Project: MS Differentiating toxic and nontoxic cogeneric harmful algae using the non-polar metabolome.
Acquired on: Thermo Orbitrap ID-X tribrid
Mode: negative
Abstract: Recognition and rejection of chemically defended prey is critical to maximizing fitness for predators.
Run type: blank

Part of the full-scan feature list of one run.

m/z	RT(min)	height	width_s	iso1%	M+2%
236.106	2.41	7.1e4	4	-	-
542.747	2.41	6.4e4	4	-	-
242.944	2.41	6.0e4	13	-	-
242.176	2.41	5.7e4	4	-	-
497.422	2.41	4.4e4	4	-	-
328.086	2.42	1.2e5	3	-	-
433.333	2.42	1.2e5	3	-	-
621.395	2.42	1.1e5	2	-	-
777.483	2.42	1.0e5	6	-	-
527.339	2.42	9.0e4	3	-	-
567.462	2.42	7.5e4	7	-	-
523.438	2.42	7.1e4	7	-	-
609.473	2.42	6.7e4	4	-	-
585.364	2.42	6.2e4	4	-	-
467.411	2.42	5.6e4	3	-	-
621.054	2.42	4.8e4	6	-	-
342.143	2.42	4.4e4	4	-	-
595.357	2.42	4.0e4	2	-	-
455.386	2.43	1.0e5	7	-	-
681.431	2.43	9.2e4	4	-	-
802.511	2.43	7.2e4	7	-	-
552.392	2.43	6.1e4	2	-	-
431.341	2.43	5.2e4	3	-	-
395.280	2.44	9.9e4	3	-	-
775.467	2.44	9.1e4	7	52	-
727.437	2.44	8.8e4	2	-	-
378.918	2.44	6.7e4	9	-	-
402.885	2.44	4.8e4	9	-	-
549.454	2.44	4.4e4	4	-	-
319.001	2.44	4.1e4	5	-	-
411.273	2.45	1.2e5	2	-	-
478.074	2.45	1.2e5	3	-	-
947.417	2.45	1.1e5	3	65	-
471.333	2.45	9.7e4	6	-	-
447.027	2.45	8.2e4	41	-	-
351.008	2.45	8.0e4	6	-	-
333.018	2.45	7.1e4	39	-	-
641.426	2.45	6.5e4	4	-	-
312.992	2.45	6.3e4	32	-	-
401.042	2.45	5.6e4	22	-	-
659.014	2.45	5.6e4	9	-	-
577.047	2.45	5.2e4	5	-	-
223.029	2.45	4.9e4	6	-	-
298.996	2.45	4.8e4	8	-	-
547.359	2.45	4.6e4	3	-	-
336.941	2.45	4.6e4	8	-	-
430.270	2.45	1.1e5	10	-	-
172.832	2.45	7.8e4	4	-	-
687.538	2.45	7.3e4	3	-	-
499.307	2.45	7.2e4	5	-	-
178.865	2.45	7.0e4	9	-	-
383.014	2.45	6.9e4	7	-	-
165.041	2.45	6.9e4	3	-	-
173.436	2.45	6.5e4	6	-	-
262.993	2.45	4.7e4	12	-	-
591.027	2.45	4.4e4	9	-	-
420.992	2.45	4.3e4	12	-	-
419.295	2.46	9.3e4	3	-	-
533.283	2.46	7.6e4	2	-	-
255.027	2.46	5.3e4	17	-	-
389.283	2.46	5.3e4	3	-	-
637.010	2.46	5.3e4	26	-	-
431.033	2.46	5.3e4	18	-	-
363.008	2.46	5.0e4	6	-	-
485.024	2.46	4.6e4	4	-	-
691.021	2.46	4.3e4	12	-	-
502.995	2.46	4.2e4	9	-	-
919.330	2.47	1.0e5	3	-	-
486.193	2.47	9.1e4	4	-	-
665.355	2.47	7.0e4	6	-	-
611.033	2.47	6.6e4	23	-	-
653.427	2.47	5.8e4	5	-	-
356.998	2.47	5.7e4	7	-	-
659.051	2.47	4.7e4	9	-	-
579.278	2.48	8.0e4	2	-	-
711.027	2.48	6.1e4	31	-	-
218.988	2.48	5.9e4	4	-	-
397.221	2.48	5.4e4	4	-	-
380.999	2.48	5.3e4	18	-	-
605.004	2.48	5.2e4	11	-	-
396.218	2.49	1.2e5	6	-	-
376.985	2.49	6.0e4	56	-	-
397.030	2.49	5.6e4	27	-	-
486.352	2.49	4.8e4	9	-	-
807.046	2.49	4.7e4	2	-	-
577.031	2.49	4.6e4	13	-	-
627.028	2.49	4.3e4	3	-	-
334.994	2.49	4.1e4	12	-	-
742.444	2.50	1.0e5	3	41	-
565.047	2.50	5.9e4	115	-	-
305.003	2.50	5.3e4	75	-	-
319.000	2.50	4.3e4	16	-	-
296.997	2.51	4.7e4	5	-	-
399.323	2.51	4.3e4	3	-	-
873.164	2.52	4.9e4	5	75	-
463.023	2.52	4.5e4	9	-	-
593.082	2.52	4.3e4	9	-	-
661.351	2.53	6.2e4	4	-	-
295.001	2.53	5.7e4	9	-	-
373.045	2.53	4.9e4	9	-	-
805.176	2.53	4.7e4	3	-	-
689.025	2.53	4.2e4	8	-	-
840.442	2.54	1.0e5	4	62	-
470.313	2.54	8.7e4	3	-	-
318.982	2.54	6.5e4	14	-	-
645.035	2.54	4.8e4	48	-	-
747.425	2.54	4.1e4	4	-	-
301.011	2.54	4.1e4	10	-	-
218.989	2.55	6.9e4	4	-	-
886.432	2.55	6.2e4	3	76	-
488.999	2.55	4.3e4	8	-	-
363.007	2.55	4.2e4	5	-	-
182.989	2.55	4.1e4	7	-	-
383.014	2.56	7.0e4	3	-	-
262.995	2.56	5.3e4	16	-	-
336.992	2.56	5.1e4	17	-	-
258.901	2.56	4.4e4	10	-	-
621.037	2.56	4.2e4	7	-	-
551.034	2.57	8.7e4	11	-	-
417.283	2.57	6.8e4	3	-	-
331.002	2.57	5.3e4	19	-	-
625.049	2.57	5.2e4	14	-	-
240.991	2.57	5.1e4	16	-	-
443.283	2.57	5.0e4	2	-	-
264.991	2.57	5.0e4	15	-	-
327.254	2.57	4.8e4	3	-	-
779.051	2.57	4.4e4	3	-	-
643.020	2.57	4.3e4	7	-	-
807.047	2.57	4.2e4	6	-	-
765.036	2.57	4.2e4	9	-	-
657.018	2.57	4.1e4	7	-	-
200.859	2.58	8.8e4	12	-	-
853.436	2.58	8.3e4	3	60	-
401.005	2.58	7.0e4	14	-	-
693.036	2.58	6.5e4	17	-	-
286.993	2.58	4.9e4	19	-	-
413.092	2.58	4.4e4	8	-	-
351.008	2.58	6.8e4	3	-	-
236.996	2.58	6.3e4	17	-	-
739.022	2.58	5.2e4	6	-	-
453.018	2.58	4.9e4	11	-	-
288.992	2.58	4.7e4	12	-	-
389.005	2.58	4.4e4	17	-	-
715.162	2.58	4.3e4	3	-	-
295.001	2.59	5.5e4	5	-	-
374.989	2.59	4.6e4	16	-	-
399.026	2.60	5.4e4	18	-	-
545.043	2.60	5.2e4	17	-	-
245.002	2.60	5.1e4	80	-	-
715.039	2.60	4.8e4	17	-	-
499.004	2.60	4.8e4	8	-	-
729.055	2.60	4.6e4	12	-	-
409.010	2.60	4.4e4	7	-	-
509.025	2.60	4.3e4	8	-	-
329.003	2.60	4.2e4	18	-	-
627.044	2.60	4.0e4	14	-	-
244.986	2.61	8.5e4	20	-	-
543.316	2.61	6.9e4	3	-	-
223.000	2.61	6.4e4	18	-	-
673.030	2.61	6.0e4	5	-	-
238.995	2.61	5.9e4	9	-	-
186.999	2.61	5.7e4	19	-	-
280.986	2.61	5.1e4	11	-	-
527.016	2.61	4.8e4	70	-	-
1466.973	2.61	4.8e4	12	-	-
317.003	2.61	4.8e4	19	-	-
322.993	2.61	4.5e4	18	-	-
697.011	2.61	4.3e4	4	-	-
725.043	2.61	4.3e4	31	-	-
463.039	2.61	4.1e4	2	-	-
307.002	2.62	4.1e4	8	-	-
515.330	2.63	9.7e4	3	-	-
465.299	2.63	9.6e4	8	-	-
299.259	2.63	7.7e4	12	-	-
356.166	2.63	7.0e4	4	-	-
286.996	2.63	5.9e4	3	-	-
747.045	2.63	5.4e4	95	-	-
200.998	2.63	4.7e4	18	-	-
607.379	2.63	4.4e4	2	-	-
610.390	2.64	1.2e5	2	-	-
384.161	2.64	1.1e5	3	-	-
425.400	2.64	1.1e5	4	-	-
223.029	2.64	9.2e4	4	-	-
483.009	2.64	9.1e4	20	-	-
397.133	2.64	8.8e4	3	-	-
519.027	2.64	8.7e4	56	-	-
376.129	2.64	8.3e4	2	-	-
579.027	2.64	8.1e4	43	-	-
395.136	2.64	7.6e4	4	-	-
467.315	2.64	7.2e4	3	-	-
561.036	2.64	7.0e4	28	-	-
439.391	2.64	6.3e4	2	-	-
303.007	2.64	6.0e4	16	-	-
382.994	2.64	5.8e4	16	-	-
339.008	2.64	5.5e4	14	-	-
599.013	2.64	5.5e4	30	-	-
464.998	2.64	5.4e4	14	-	-
433.048	2.64	5.4e4	15	-	-
777.483	2.64	5.1e4	3	-	-
296.997	2.64	5.0e4	6	-	-
